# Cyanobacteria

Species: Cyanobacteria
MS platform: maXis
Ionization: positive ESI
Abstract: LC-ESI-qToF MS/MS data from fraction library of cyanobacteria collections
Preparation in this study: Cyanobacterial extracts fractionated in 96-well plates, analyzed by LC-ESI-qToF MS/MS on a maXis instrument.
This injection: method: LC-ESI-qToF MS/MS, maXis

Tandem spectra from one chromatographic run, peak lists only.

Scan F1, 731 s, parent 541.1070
539.267   999
538.589   656
303.060   500
537.618   488
336.928   401
301.059   389
482.275   325
284.339   319
270.984   296
281.052   290
319.146   290
164.938   285
458.948   279
539.301   273

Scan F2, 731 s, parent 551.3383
481.262   999
254.293   346
215.087   321
549.353   321
482.262   276
289.136   271
392.163   266
283.323   256
345.155   251
548.604   251
118.005   236
287.145   236
508.552   231
188.067   221

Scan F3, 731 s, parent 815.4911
226.954   999
150.126   620
294.942   540
813.518   540
149.132   483
540.882   483
193.161   435
158.967   427
269.995   419
363.191   411
393.938   411
323.087   379
751.984   379
744.857   371

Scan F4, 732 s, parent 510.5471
508.579   999
508.545   854
507.329   697
254.286   513
507.808   395
492.551   359
282.309   322
508.332   315
284.295   251
111.048   238
441.293   238
171.141   211
493.550   204
327.219   194

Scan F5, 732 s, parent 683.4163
681.409   999
300.223   476
608.385   468
226.955   436
651.933   420
265.966   412
494.933   397
341.119   389
591.354   389
401.920   381
481.280   381
271.148   373
294.939   365
566.888   357

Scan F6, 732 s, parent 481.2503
441.298   999
275.161   523
226.953   357
479.263   351
123.123   318
479.422   311
474.793   305
479.227   291
304.994   278
213.110   265
254.283   265
158.964   258
286.066   258
470.829   258

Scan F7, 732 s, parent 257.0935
145.137   999
133.091   931
145.000   813
255.191   813
198.125   796
213.166   779
241.178   762
240.168   745
125.878   711
211.122   694
189.095   660
173.107   643
215.129   610
255.119   576

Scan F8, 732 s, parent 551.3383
481.264   999
483.267   542
549.301   397
482.264   390
487.030   384
485.294   364
548.976   357
442.298   344
254.283   337
494.564   337
549.545   337
111.041   331
158.959   331
287.158   324

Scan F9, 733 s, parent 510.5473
508.577   999
507.329   496
508.325   428
492.549   409
258.280   327
493.570   282
254.287   237
146.073   203
226.949   203
242.930   203
507.386   199
172.121   192
494.566   192
133.990   184

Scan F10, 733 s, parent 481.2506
441.296   999
394.105   427
478.246   420
283.192   412
198.189   389
442.295   366
377.245   351
463.250   343
243.949   336
478.531   336
479.259   336
326.024   313
111.039   305
276.947   305

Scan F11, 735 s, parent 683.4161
226.951   999
362.927   571
158.962   476
363.931   462
546.492   428
667.841   415
613.339   408
681.414   360
395.409   347
160.970   340
189.086   340
519.083   333
635.541   333
265.965   326

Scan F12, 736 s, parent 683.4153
226.952   999
341.023   933
681.470   868
681.405   842
270.984   763
498.907   763
529.020   763
529.309   736
218.922   723
99.044   697
298.920   684
389.861   657
469.944   657
681.322   657

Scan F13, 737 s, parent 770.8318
226.953   999
498.903   963
430.915   560
566.890   428
362.929   364
158.965   346
634.876   290
702.868   236
469.926   188
499.904   131
567.878   98
767.473   96
704.864   88
767.525   88

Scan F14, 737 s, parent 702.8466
226.951   999
430.915   787
158.965   695
362.929   447
566.890   241
498.897   223
431.916   165
401.934   153
432.919   109
702.853   104
700.591   91
634.882   90
294.943   83
573.073   83

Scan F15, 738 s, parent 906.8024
226.952   999
634.880   657
903.562   346
158.968   261
623.284   235
904.564   235
362.927   217
430.914   187
265.961   155
294.944   147
903.762   147
702.865   133
770.858   133
494.564   123

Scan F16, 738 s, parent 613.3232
610.652   999
610.382   986
294.943   713
379.922   688
227.206   649
611.347   649
543.247   636
577.465   610
156.194   597
320.871   597
359.093   597
218.925   584
609.500   584
610.316   584

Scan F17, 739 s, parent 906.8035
226.952   999
903.563   338
158.965   335
430.911   320
702.863   226
362.934   211
634.878   211
904.576   205
227.956   171
265.962   140
903.640   125
575.267   118
498.900   115
771.860   112

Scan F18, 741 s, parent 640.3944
569.314   999
311.288   472
637.383   369
226.948   363
603.420   339
135.005   321
401.937   315
468.955   315
362.933   303
393.196   303
197.974   297
569.275   291
228.139   285
369.886   285

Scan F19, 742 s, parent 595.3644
525.291   999
226.957   606
593.351   452
430.929   425
509.270   388
252.882   372
527.281   367
538.594   367
283.325   324
389.033   308
286.301   303
240.146   292
463.301   287
565.342   287

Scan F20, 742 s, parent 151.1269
135.104   999
134.097   323
136.109   215
120.081   188
94.085   60
117.060   59
149.108   51
93.091   48
138.089   47
121.088   40

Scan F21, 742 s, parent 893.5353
539.238   999
226.951   394
540.240   289
362.929   192
466.534   147
541.221   127
615.236   125
265.992   123
325.080   121
129.993   103
484.275   103
891.559   101
537.938   99
538.246   93

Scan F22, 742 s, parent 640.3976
569.316   999
122.098   801
638.350   522
638.691   486
226.949   477
265.965   477
189.166   441
214.105   432
282.315   432
375.176   432
242.927   423
637.349   423
129.986   414
638.623   414

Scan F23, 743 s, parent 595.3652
226.948   999
492.550   826
525.291   818
282.309   618
158.966   508
254.287   500
362.928   500
563.360   445
592.371   445
593.362   445
592.643   427
226.255   418
456.961   418
469.257   418

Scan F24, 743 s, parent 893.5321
539.241   999
226.952   472
540.241   388
893.539   350
362.929   170
498.915   152
891.523   138
294.939   120
466.537   120
683.666   110
441.769   104
541.246   102
838.240   102
298.920   98

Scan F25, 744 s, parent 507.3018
254.282   999
504.515   953
441.293   852
335.229   816
282.314   797
304.982   751
437.237   660
188.034   596
255.283   550
318.116   550
460.191   550
271.089   522
505.512   513
439.238   495

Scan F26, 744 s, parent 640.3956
638.442   999
301.213   952
569.310   952
366.956   858
165.010   842
637.405   842
404.936   796
515.892   765
570.630   765
598.327   749
467.228   718
158.961   702
362.922   702
425.931   702

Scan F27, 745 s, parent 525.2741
522.596   999
523.595   401
184.888   157
254.285   134
523.213   126
340.677   117
270.316   97
325.075   97
120.983   94
252.884   90
194.085   88
279.848   88
490.301   85
271.314   83

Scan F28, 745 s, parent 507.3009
437.234   999
505.520   459
438.222   438
504.322   427
226.950   383
505.332   362
439.154   329
165.015   324
503.834   313
254.285   308
417.238   302
113.093   292
232.981   286
378.118   281

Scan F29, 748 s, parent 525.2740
522.596   999
523.601   679
455.310   138
271.311   120
189.064   102
522.703   93
226.953   92
184.889   90
108.079   88
262.130   88
330.845   88
495.826   88
270.312   86
256.964   83

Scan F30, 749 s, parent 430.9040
226.952   999
158.965   128
429.319   121
311.294   108
429.161   73
228.952   72
362.933   54
353.267   52
107.971   49
292.208   49
227.958   48
149.030   46
426.975   44
227.984   43

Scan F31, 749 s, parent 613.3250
226.960   999
284.271   867
282.328   770
311.696   758
611.380   758
609.425   674
311.310   650
270.988   638
347.122   638
336.930   602
361.094   602
388.891   602
610.816   602
158.963   590

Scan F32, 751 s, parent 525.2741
522.599   999
523.603   864
479.527   143
467.238   128
341.189   123
388.853   123
437.243   121
255.274   115
226.956   113
271.324   111
333.952   111
385.082   111
458.959   108
455.317   105

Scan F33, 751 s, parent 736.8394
226.951   999
430.913   499
362.927   409
469.927   218
733.838   189
158.964   177
702.878   125
669.427   116
301.086   114
129.989   112
227.954   110
301.182   110
269.225   104
694.839   104
